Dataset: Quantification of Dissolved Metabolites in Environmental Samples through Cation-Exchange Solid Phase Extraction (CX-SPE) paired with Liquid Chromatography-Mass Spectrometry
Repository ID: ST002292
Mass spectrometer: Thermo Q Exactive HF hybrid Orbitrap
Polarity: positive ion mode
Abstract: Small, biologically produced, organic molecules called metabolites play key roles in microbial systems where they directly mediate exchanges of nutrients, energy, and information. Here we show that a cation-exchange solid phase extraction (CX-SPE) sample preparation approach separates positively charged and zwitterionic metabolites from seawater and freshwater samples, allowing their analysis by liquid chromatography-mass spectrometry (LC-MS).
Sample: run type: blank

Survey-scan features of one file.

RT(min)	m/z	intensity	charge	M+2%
12.62	60.058	4.5e5	-	-
12.65	399.127	1.9e5	-	-
12.67	377.145	1.4e6	-	-
12.67	372.190	1.0e6	-	-
12.67	371.187	1.4e5	-	-
12.70	376.142	2.1e5	-	-
12.70	117.114	1.8e5	-	-
12.72	100.076	1.9e5	-	-
12.75	60.058	5.1e5	-	-
12.75	167.023	2.1e5	-	-
12.79	189.005	3.5e5	-	-
12.79	173.031	2.6e5	-	-
12.79	216.994	1.5e5	-	-
13.05	60.058	4.6e5	-	-
13.07	87.092	2.3e5	-	-
13.07	87.056	1.8e5	-	-
13.39	128.954	2.3e6	-	-
13.39	114.092	1.5e5	-	-
13.61	60.058	4.7e5	-	-
13.61	62.982	3.5e5	-	-
13.75	87.092	1.4e5	-	-
13.83	102.092	1.8e5	1	-
13.92	60.058	4.9e5	-	-
13.98	179.035	1.6e5	-	-
14.00	234.918	2.4e5	-	-
14.11	144.927	2.3e5	-	-
14.11	168.946	2.0e5	-	-
14.14	164.921	2.1e5	-	-
14.31	60.058	5.2e5	-	-
14.32	268.947	2.8e5	1	-
14.32	308.939	1.5e5	-	-
14.34	319.107	2.1e6	1	4
14.34	246.965	9.9e5	1	6
14.34	470.940	5.2e5	1	7
14.34	287.991	4.1e5	1	5
14.34	448.958	1.5e5	1	-
14.40	60.058	5.4e5	-	-
14.40	62.061	3.1e5	-	-
14.57	60.058	4.8e5	-	-
14.65	156.948	1.8e5	-	-
14.71	204.913	1.6e5	-	-
14.76	60.058	5.6e5	-	-
14.78	102.092	1.9e5	-	-
14.79	117.114	3.0e5	-	-
14.83	184.949	1.4e5	-	-
14.86	257.091	2.8e5	1	-
14.88	100.076	2.1e5	-	-
14.89	114.092	1.7e5	-	-
14.91	215.081	2.0e6	-	-
14.91	133.028	1.4e5	-	-
14.92	137.983	2.2e5	-	-
14.96	142.939	8.0e5	-	-
14.96	382.837	2.9e5	-	-
14.96	257.932	1.4e5	-	-
14.97	262.888	7.4e5	-	-
15.00	270.148	1.9e6	1	1
15.02	60.058	5.5e5	-	-
15.05	354.026	1.4e5	-	-
15.07	284.870	2.4e5	-	-
15.09	306.852	1.4e5	-	-
15.10	164.921	9.0e5	-	-
15.12	60.058	4.8e5	-	-
15.23	204.913	2.6e5	-	-
15.27	60.058	4.9e5	-	-
15.53	60.058	5.0e5	-	-
15.58	60.058	4.9e5	-	-
15.71	60.058	5.3e5	-	-
15.84	60.058	5.3e5	-	-
15.88	102.092	1.8e5	-	-
15.91	60.058	5.5e5	-	-
15.91	100.076	1.9e5	-	-
16.37	62.061	1.8e5	-	-
16.50	102.092	1.6e5	-	-
16.94	87.092	1.5e5	-	-
17.14	139.018	1.4e5	-	-
17.24	60.045	1.7e6	-	-
17.25	60.064	1.9e6	-	-
17.25	60.058	6.1e5	-	-
17.85	102.092	2.1e5	-	-
17.93	60.058	6.0e5	1	-
18.37	87.092	1.4e5	-	-
18.96	114.092	1.8e5	-	-
19.04	60.058	6.0e5	-	-
19.21	62.061	1.5e5	-	-
20.88	62.061	1.5e5	-	-
21.04	97.992	1.9e5	-	-
21.16	128.954	2.8e6	-	-
21.16	144.927	2.3e5	-	-
21.29	139.018	2.2e5	-	-
21.42	234.918	3.7e5	-	-
21.48	162.009	1.8e5	-	-
21.50	62.982	3.7e5	-	-
21.51	61.048	2.5e5	-	-
21.53	87.092	8.1e6	-	-
21.53	85.077	7.2e6	-	-
21.53	103.087	4.5e6	-	-
21.53	111.092	3.6e6	-	-
21.53	126.103	2.7e6	-	-
21.53	97.076	1.4e6	-	-
21.53	70.066	9.4e5	-	-
